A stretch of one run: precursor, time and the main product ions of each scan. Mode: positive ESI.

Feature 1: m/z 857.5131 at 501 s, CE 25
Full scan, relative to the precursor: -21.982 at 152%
[86.0967, 4] [120.9660, 2] [124.9996, 2] [184.0728, 100] [185.0763, 12] [203.0522, 1]
[207.9974, 8] [265.0089, 2] [283.0181, 59] [301.8296, 2] [575.5020, 11] [597.4839, 4]
[650.5215, 1] [672.5034, 3] [789.4851, 1] [857.5016, 12]

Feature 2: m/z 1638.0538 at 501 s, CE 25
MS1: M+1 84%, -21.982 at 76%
[86.0967, 25] [87.1001, 1] [104.1071, 4] [146.9814, 63] [147.9854, 1] [184.0728, 18]
[237.2218, 2] [301.8387, 3] [439.2220, 2] [440.2212, 1] [476.3126, 5] [477.3168, 2]
[547.4700, 17] [548.4728, 11] [569.4525, 56] [570.4561, 37] [619.4664, 1] [620.4774, 1]
[693.4449, 45] [694.4470, 33] [727.5006, 1] [730.5300, 1] [743.4595, 2] [744.4695, 1]
[752.5181, 100] [753.5215, 85] [802.5269, 1] [803.5388, 1]

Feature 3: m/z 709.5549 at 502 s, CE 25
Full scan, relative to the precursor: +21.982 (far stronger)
[86.0968, 3] [104.1071, 1] [124.9996, 1] [162.9552, 6] [184.0728, 100] [185.0764, 16]
[186.0777, 1] [524.4724, 1] [709.5524, 8]

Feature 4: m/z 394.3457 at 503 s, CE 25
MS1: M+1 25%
[394.3457, 100]

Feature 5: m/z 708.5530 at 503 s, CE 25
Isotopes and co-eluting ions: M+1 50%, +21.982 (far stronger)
[86.0967, 3] [104.1072, 1] [124.9996, 1] [184.0728, 100] [185.0764, 3] [186.0774, 3]
[708.5519, 8]

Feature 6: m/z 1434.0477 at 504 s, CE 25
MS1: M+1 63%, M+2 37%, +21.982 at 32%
[86.0967, 4] [104.1073, 1] [184.0728, 100] [198.0886, 2] [704.5211, 13] [730.5367, 14]
[1434.0508, 5]

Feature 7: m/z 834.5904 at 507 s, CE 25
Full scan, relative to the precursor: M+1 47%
[81.0702, 2] [86.0967, 4] [91.0543, 1] [93.0702, 1] [95.0857, 2] [104.1072, 2]
[109.1013, 1] [121.1013, 2] [124.9997, 2] [131.0852, 1] [184.0728, 100] [185.0765, 2]
[186.0774, 1] [207.9976, 3] [222.0883, 1] [265.2520, 1] [339.2888, 2] [385.2717, 1]
[476.3132, 1] [649.5170, 26]

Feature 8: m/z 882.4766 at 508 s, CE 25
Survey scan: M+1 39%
[86.0967, 23] [104.1071, 4] [124.9996, 4] [146.9814, 34] [184.0729, 93] [185.0768, 4]
[207.9970, 7] [213.7660, 4] [283.0182, 21] [301.8227, 4] [450.2970, 6] [476.3134, 35]
[502.3294, 5] [547.4697, 24] [560.2649, 19] [569.4518, 37] [577.5071, 7] [586.2762, 4]
[622.4881, 5] [631.4691, 16] [693.4438, 26] [709.4048, 8] [752.5182, 53] [755.4570, 11]
[768.4840, 37] [814.4903, 100] [836.4105, 4] [882.4636, 27]

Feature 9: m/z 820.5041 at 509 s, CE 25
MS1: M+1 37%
[81.0700, 1] [86.0967, 18] [95.0857, 1] [104.1069, 2] [124.9994, 2] [146.9814, 41]
[162.9552, 1] [184.0729, 76] [185.0765, 7] [186.0775, 1] [222.0130, 4] [301.8169, 3]
[385.2744, 3] [439.2215, 2] [476.3128, 3] [498.2950, 1] [521.4503, 3] [538.1837, 8]
[547.4700, 15] [564.2009, 2] [566.2167, 2] [569.4526, 61] [621.4841, 2] [637.4677, 1]
[693.4448, 51] [733.4095, 3] [752.5181, 100] [761.4445, 4]

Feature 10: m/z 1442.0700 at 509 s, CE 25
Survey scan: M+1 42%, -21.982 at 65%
[86.0967, 42] [87.1002, 2] [104.1073, 3] [146.9814, 46] [184.0729, 10] [198.0884, 11]
[301.8265, 2] [488.4782, 1] [506.4919, 2] [507.4973, 1] [528.4741, 79] [529.4774, 56]
[547.4708, 8] [548.4731, 7] [569.4527, 35] [570.4561, 26] [652.4662, 100] [653.4695, 84]
[693.4449, 28] [694.4488, 23] [711.5397, 98] [712.5428, 93] [713.5457, 2] [744.5518, 2]
[745.5550, 2] [752.5182, 60] [753.5217, 64] [1442.0712, 15]

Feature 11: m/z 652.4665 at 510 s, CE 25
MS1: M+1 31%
[81.0702, 1] [95.0857, 1] [146.9814, 17] [184.0729, 1] [280.2633, 1] [488.4817, 3]
[506.4921, 2] [528.4735, 100] [652.4612, 55]

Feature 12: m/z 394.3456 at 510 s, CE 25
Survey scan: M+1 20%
[355.2502, 1] [364.2548, 1] [394.3469, 100]

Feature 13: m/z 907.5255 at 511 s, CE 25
[81.0704, 1] [86.0968, 5] [95.0858, 1] [104.1075, 1] [124.9998, 2] [184.0728, 100]
[185.0764, 11] [203.0519, 1] [265.0080, 2] [283.0182, 50] [286.9891, 2] [339.2883, 3]
[601.5153, 3] [602.5211, 13] [625.5177, 5] [647.4991, 14] [665.5065, 1] [907.5207, 13]

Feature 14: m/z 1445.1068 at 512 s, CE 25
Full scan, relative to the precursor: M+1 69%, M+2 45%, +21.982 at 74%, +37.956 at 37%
[86.0967, 4] [104.1071, 2] [124.9997, 1] [146.9813, 1] [184.0727, 100] [198.0884, 2]
[528.4742, 2] [652.4658, 3] [689.5571, 5] [711.5395, 3] [756.5515, 9] [939.6159, 1]
[1445.0974, 3]

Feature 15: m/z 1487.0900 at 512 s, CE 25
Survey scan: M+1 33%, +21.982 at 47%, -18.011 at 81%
[86.0968, 5] [104.1071, 2] [124.9997, 1] [146.9812, 2] [184.0728, 100] [185.0764, 7]
[198.0884, 2] [528.4741, 1] [652.4650, 2] [711.5399, 2] [712.5435, 1] [730.5366, 6]
[731.5391, 6] [756.5525, 7] [757.5549, 7] [1487.0807, 4]

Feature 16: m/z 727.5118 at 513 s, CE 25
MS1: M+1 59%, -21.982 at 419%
[86.0967, 35] [87.0998, 1] [104.1072, 2] [146.9814, 31] [147.9852, 2] [162.9553, 59]
[184.0729, 48] [185.0767, 1] [206.0549, 1] [301.8155, 1] [438.0602, 3] [488.4838, 1]
[506.4920, 1] [521.4539, 2] [522.4587, 10] [543.4350, 5] [544.4420, 43] [603.4824, 1]
[667.4310, 1] [668.4384, 100] [727.5107, 61]

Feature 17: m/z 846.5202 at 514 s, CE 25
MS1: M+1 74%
[81.0701, 2] [86.0968, 21] [104.1070, 2] [146.9814, 48] [162.9550, 3] [184.0730, 25]
[216.1792, 2] [222.0132, 5] [264.2688, 6] [265.2721, 5] [266.2750, 2] [313.9601, 3]
[340.2917, 2] [340.9505, 6] [439.2218, 2] [459.2494, 2] [465.2367, 2] [476.3141, 2]
[508.2512, 2] [573.4871, 17] [576.2137, 2] [595.4682, 69] [663.4913, 3] [719.4600, 49]
[778.5347, 100] [787.4666, 7] [800.4284, 2] [846.5236, 8]

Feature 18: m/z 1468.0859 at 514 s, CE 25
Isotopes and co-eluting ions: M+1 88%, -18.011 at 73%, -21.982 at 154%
[86.0967, 41] [87.0996, 2] [104.1070, 5] [146.9814, 40] [184.0728, 51] [198.0885, 14]
[301.8230, 2] [476.3087, 2] [528.4739, 69] [529.4772, 43] [549.4846, 2] [573.4869, 5]
[574.4874, 5] [595.4686, 31] [596.4714, 24] [652.4659, 100] [653.4695, 68] [693.4467, 2]
[711.5393, 99] [712.5425, 74] [714.5026, 3] [719.4594, 21] [720.4634, 21] [752.5142, 2]
[778.5335, 51] [779.5364, 51] [780.5527, 5] [1468.0811, 14]

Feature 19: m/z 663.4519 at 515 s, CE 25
[86.0968, 2] [124.9998, 1] [184.0728, 100] [185.0764, 16] [439.2022, 3] [495.2646, 16]
[522.4591, 5] [551.3271, 11] [607.3893, 7]

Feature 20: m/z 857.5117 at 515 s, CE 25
[86.0968, 5] [124.9997, 2] [146.9816, 1] [184.0728, 100] [185.0764, 12] [207.9973, 1]
[283.0182, 24] [305.9789, 1] [313.2730, 2] [575.5018, 3] [597.4838, 3] [674.5207, 2]
[798.5129, 3]

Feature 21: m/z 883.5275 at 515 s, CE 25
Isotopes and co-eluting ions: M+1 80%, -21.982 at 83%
[81.0701, 2] [86.0967, 3] [95.0857, 2] [104.1071, 1] [109.1012, 1] [146.9812, 2]
[184.0728, 31] [185.0767, 3] [203.0518, 1] [265.0084, 3] [283.0181, 100] [301.8230, 1]
[324.0443, 1] [339.2861, 1] [441.2362, 1] [476.3120, 1] [570.4537, 1] [601.5171, 14]
[623.4993, 10] [641.5074, 2] [753.5223, 2] [769.4869, 1] [815.4944, 4] [883.5257, 21]

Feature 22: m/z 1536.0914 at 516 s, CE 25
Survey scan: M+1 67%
[86.0967, 6] [104.1071, 1] [124.9996, 1] [146.9814, 3] [184.0728, 100] [198.0884, 2]
[756.5522, 8] [778.5344, 1] [779.5363, 2] [780.5504, 9] [1536.0962, 2]

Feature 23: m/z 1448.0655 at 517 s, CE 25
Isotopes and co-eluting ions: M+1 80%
[86.0967, 4] [104.1072, 1] [124.9997, 1] [184.0728, 100] [185.0764, 1] [198.0886, 2]
[547.4711, 2] [692.5208, 10] [714.5052, 1] [756.5524, 11] [1448.0646, 4]

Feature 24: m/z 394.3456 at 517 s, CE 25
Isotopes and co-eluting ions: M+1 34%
[130.1589, 2] [394.3451, 100]

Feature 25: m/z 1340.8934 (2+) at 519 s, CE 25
[86.0968, 27] [129.1020, 27] [183.1487, 51] [211.1436, 84] [227.1746, 27] [310.2116, 100]
[315.1809, 48] [373.2800, 60] [381.2484, 54] [423.2958, 28] [438.2682, 40] [494.3324, 32]
[536.3806, 28] [537.3358, 70] [559.3592, 60] [607.4164, 30] [636.4064, 46] [650.4216, 47]
[664.4388, 27] [672.4427, 35] [707.4424, 28] [749.4912, 27] [763.5051, 66] [764.4960, 29]
[785.5265, 31] [862.5725, 49] [933.6099, 47] [990.6310, 32]

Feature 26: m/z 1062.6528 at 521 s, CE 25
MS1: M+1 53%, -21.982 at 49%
[900.5991, 10] [1062.6512, 100]

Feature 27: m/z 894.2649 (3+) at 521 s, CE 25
[86.0967, 100] [129.1020, 38] [184.0728, 28] [199.1801, 29] [211.1431, 12] [227.1746, 23]
[245.1855, 24] [298.1542, 14] [315.1808, 27] [373.2810, 17] [488.8113, 18] [489.3124, 11]
[545.3528, 21] [589.5209, 14] [601.8949, 13] [630.4063, 19] [630.9056, 11] [686.9478, 14]
[722.4672, 23] [722.9651, 16] [764.4709, 10] [779.0126, 12] [779.5122, 11] [835.5424, 13]
[836.0549, 13] [877.5511, 11] [892.0950, 10] [976.6176, 12]

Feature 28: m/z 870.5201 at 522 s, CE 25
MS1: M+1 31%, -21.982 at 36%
[86.0968, 21] [104.1070, 2] [146.9814, 34] [162.9558, 5] [184.0730, 11] [207.9972, 11]
[301.8147, 3] [313.2747, 3] [339.2912, 3] [450.3010, 3] [464.3145, 3] [476.3152, 4]
[487.2219, 2] [490.3274, 2] [524.3138, 2] [535.4701, 6] [557.4500, 7] [588.2025, 2]
[597.4882, 8] [619.4678, 100] [681.4484, 6] [685.5204, 4] [740.5149, 10] [743.4600, 59]
[756.4776, 6] [783.4323, 2] [802.5306, 95] [811.4619, 7]

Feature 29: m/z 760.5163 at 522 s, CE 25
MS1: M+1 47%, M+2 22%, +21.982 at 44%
[81.0702, 4] [83.0860, 3] [86.0968, 5] [95.0856, 4] [97.1014, 2] [109.1014, 3]
[120.9659, 7] [121.1010, 2] [123.1165, 2] [124.9997, 1] [135.1161, 2] [146.9814, 3]
[164.0079, 15] [184.0728, 100] [185.0764, 9] [186.0773, 8] [187.0810, 2] [237.2208, 1]
[265.2523, 1] [311.2573, 4] [313.2736, 1] [339.2884, 2] [575.5020, 58] [577.4530, 1]
[597.4858, 4] [619.4677, 32] [701.4492, 4] [717.4449, 10]

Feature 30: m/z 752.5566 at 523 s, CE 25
[81.0701, 2] [86.0967, 27] [95.0855, 2] [121.1008, 1] [135.1163, 1] [146.9813, 76]
[184.0728, 80] [311.2558, 1] [313.2729, 1] [439.2216, 3] [547.4703, 24] [569.4523, 100]
[570.4568, 2] [693.4445, 59] [694.4438, 1]

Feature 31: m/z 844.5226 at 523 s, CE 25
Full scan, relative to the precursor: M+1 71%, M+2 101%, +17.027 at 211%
[86.0967, 39] [110.0212, 2] [120.9662, 6] [146.9812, 4] [162.9552, 75] [184.0728, 57]
[207.9975, 47] [252.2677, 8] [264.2678, 76] [282.2790, 7] [339.2903, 6] [413.2065, 3]
[438.1673, 4] [463.2212, 4] [488.1823, 3] [490.4994, 4] [502.4972, 11] [504.5127, 4]
[520.5063, 14] [623.5012, 3] [637.5157, 7] [659.4983, 19] [661.4518, 16] [757.4686, 3]
[776.4749, 4] [785.4490, 100] [798.4394, 3] [844.5207, 55]

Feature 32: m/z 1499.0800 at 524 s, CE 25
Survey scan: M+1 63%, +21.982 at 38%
[86.0967, 6] [104.1069, 2] [125.0000, 1] [146.9815, 4] [184.0728, 100] [185.0764, 7]
[198.0883, 3] [718.5360, 5] [719.5450, 5] [740.5150, 1] [741.5232, 2] [742.5322, 1]
[779.5361, 2] [780.5493, 7] [781.5544, 6] [1499.0814, 4]

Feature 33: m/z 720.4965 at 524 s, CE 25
[86.0967, 3] [124.9997, 2] [184.0727, 100] [185.0763, 23] [186.0773, 8] [385.2722, 1]

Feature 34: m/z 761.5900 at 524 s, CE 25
[81.0702, 4] [83.0858, 2] [86.0967, 5] [95.0856, 4] [104.1072, 2] [109.1012, 2]
[120.9660, 6] [121.1008, 2] [123.1169, 2] [135.1165, 2] [146.9810, 3] [164.0078, 13]
[184.0728, 100] [185.0764, 16] [186.0772, 4] [187.0799, 2] [311.2569, 2] [312.2605, 2]
[339.2888, 2] [575.5024, 7] [576.5050, 63] [578.4576, 2] [598.4896, 3] [619.4659, 2]
[620.4711, 25] [702.4526, 6] [718.4475, 9] [761.5894, 5]

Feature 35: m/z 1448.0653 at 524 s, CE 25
[86.0968, 4] [104.1072, 1] [124.9997, 1] [184.0728, 100] [198.0886, 3] [718.5362, 11]
[730.5365, 11] [1448.0648, 5]

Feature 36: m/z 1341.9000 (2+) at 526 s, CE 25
[86.0968, 35] [129.1021, 35] [183.1488, 61] [211.1436, 85] [227.1749, 30] [298.1541, 29]
[310.2117, 100] [315.1806, 45] [324.2274, 28] [373.2798, 58] [381.2483, 67] [423.2950, 32]
[438.2670, 44] [494.3315, 36] [537.3330, 65] [538.3391, 32] [559.3583, 54] [560.3636, 29]
[581.4000, 29] [607.4173, 30] [636.4055, 45] [650.4215, 51] [763.5047, 58] [764.5063, 48]
[862.5736, 46] [863.5758, 30] [933.6112, 42] [934.6094, 37]

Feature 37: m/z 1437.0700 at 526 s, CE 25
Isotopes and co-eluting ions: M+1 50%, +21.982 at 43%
[86.0967, 3] [104.1071, 1] [124.9998, 1] [184.0728, 100] [185.0763, 6] [198.0885, 2]
[718.5364, 14] [719.5415, 12] [1437.0713, 5]

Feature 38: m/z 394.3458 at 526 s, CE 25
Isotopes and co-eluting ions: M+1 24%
[301.8183, 1] [394.3459, 100]

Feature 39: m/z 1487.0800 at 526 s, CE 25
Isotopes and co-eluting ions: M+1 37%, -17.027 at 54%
[86.0967, 6] [104.1071, 2] [124.9996, 1] [146.9814, 2] [184.0728, 100] [185.0765, 6]
[198.0886, 3] [730.5364, 5] [731.5395, 5] [740.5199, 1] [756.5522, 5] [757.5565, 5]
[1487.0927, 4]

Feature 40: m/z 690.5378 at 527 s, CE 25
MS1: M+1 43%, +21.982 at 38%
[86.0968, 3] [124.9997, 1] [184.0728, 100] [185.0764, 3] [690.5414, 6]

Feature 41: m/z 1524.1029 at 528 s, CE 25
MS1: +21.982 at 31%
[86.0967, 5] [104.1071, 1] [124.9996, 1] [146.9813, 1] [184.0728, 100] [198.0885, 2]
[718.5365, 10] [806.5674, 11] [1524.0977, 4]

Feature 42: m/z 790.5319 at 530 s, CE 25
[86.0968, 6] [125.0000, 2] [146.9814, 6] [184.0728, 100] [185.0761, 1] [585.4873, 1]
[607.4682, 16] [649.5063, 1] [731.4601, 7]

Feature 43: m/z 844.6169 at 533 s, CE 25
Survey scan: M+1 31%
[85.0288, 2] [86.0967, 4] [91.0392, 1] [127.0387, 1] [162.9553, 2] [184.0728, 47]
[207.9976, 2] [252.2680, 10] [256.2628, 3] [264.2678, 100] [282.2784, 9] [490.4966, 3]
[502.4971, 13] [504.5124, 7] [520.5074, 17] [682.5598, 2] [785.4485, 4] [844.6158, 27]

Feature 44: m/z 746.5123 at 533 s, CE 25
[86.0967, 3] [124.9996, 1] [184.0728, 100] [185.0763, 26] [186.0773, 11] [385.2724, 3]

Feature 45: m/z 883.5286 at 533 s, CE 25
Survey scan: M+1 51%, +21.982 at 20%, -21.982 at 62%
[81.0702, 1] [86.0967, 4] [95.0855, 2] [104.1072, 1] [124.9993, 2] [184.0727, 100]
[185.0763, 10] [203.0520, 1] [265.0078, 3] [283.0180, 91] [301.8081, 1] [301.8532, 1]
[339.2881, 5] [441.2347, 1] [601.5171, 10] [623.4988, 18] [641.5112, 2] [883.5217, 20]

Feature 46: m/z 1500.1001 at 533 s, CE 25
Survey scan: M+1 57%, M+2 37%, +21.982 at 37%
[86.0967, 4] [104.1073, 1] [124.9997, 1] [184.0727, 100] [198.0885, 2] [718.5356, 4]
[744.5513, 7] [756.5515, 7] [782.5680, 4] [1500.0934, 3]

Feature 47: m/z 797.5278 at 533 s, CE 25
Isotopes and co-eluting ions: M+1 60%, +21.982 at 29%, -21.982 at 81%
[86.0967, 3] [120.9660, 23] [146.9811, 2] [184.0729, 41] [185.0764, 13] [186.0773, 8]
[187.0803, 1] [195.0025, 3] [301.8235, 1] [339.2885, 57] [361.2699, 9] [441.2368, 3]
[459.2470, 100] [738.4553, 1] [797.5312, 12]

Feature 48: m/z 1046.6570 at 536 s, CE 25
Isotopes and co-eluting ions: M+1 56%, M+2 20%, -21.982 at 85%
[884.6044, 10] [1046.6564, 100]

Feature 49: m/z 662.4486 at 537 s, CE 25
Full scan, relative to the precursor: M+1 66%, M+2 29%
[86.0969, 1] [104.1071, 14] [184.0729, 31] [211.1352, 5] [227.0631, 80] [269.1100, 17]
[324.1769, 4] [436.3023, 51] [521.4561, 4] [620.3989, 2] [644.4998, 3] [662.4446, 100]

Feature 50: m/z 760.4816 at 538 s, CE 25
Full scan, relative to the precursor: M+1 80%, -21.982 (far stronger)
[86.0967, 4] [95.0858, 1] [104.1072, 1] [120.9660, 9] [124.9994, 1] [145.9976, 1]
[164.0079, 21] [184.0728, 100] [185.0765, 5] [186.0773, 5] [187.0809, 1] [313.2727, 4]
[415.2202, 1] [461.2044, 2] [575.5023, 14] [597.4865, 6] [619.4678, 41] [637.4762, 2]
[701.4471, 1] [717.4443, 15]

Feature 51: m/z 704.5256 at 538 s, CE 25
[86.0967, 3] [124.9995, 1] [184.0728, 100] [185.0764, 13]

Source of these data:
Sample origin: Homo sapiens
Instrument: ABI Sciex 6600 TripleTOF
Run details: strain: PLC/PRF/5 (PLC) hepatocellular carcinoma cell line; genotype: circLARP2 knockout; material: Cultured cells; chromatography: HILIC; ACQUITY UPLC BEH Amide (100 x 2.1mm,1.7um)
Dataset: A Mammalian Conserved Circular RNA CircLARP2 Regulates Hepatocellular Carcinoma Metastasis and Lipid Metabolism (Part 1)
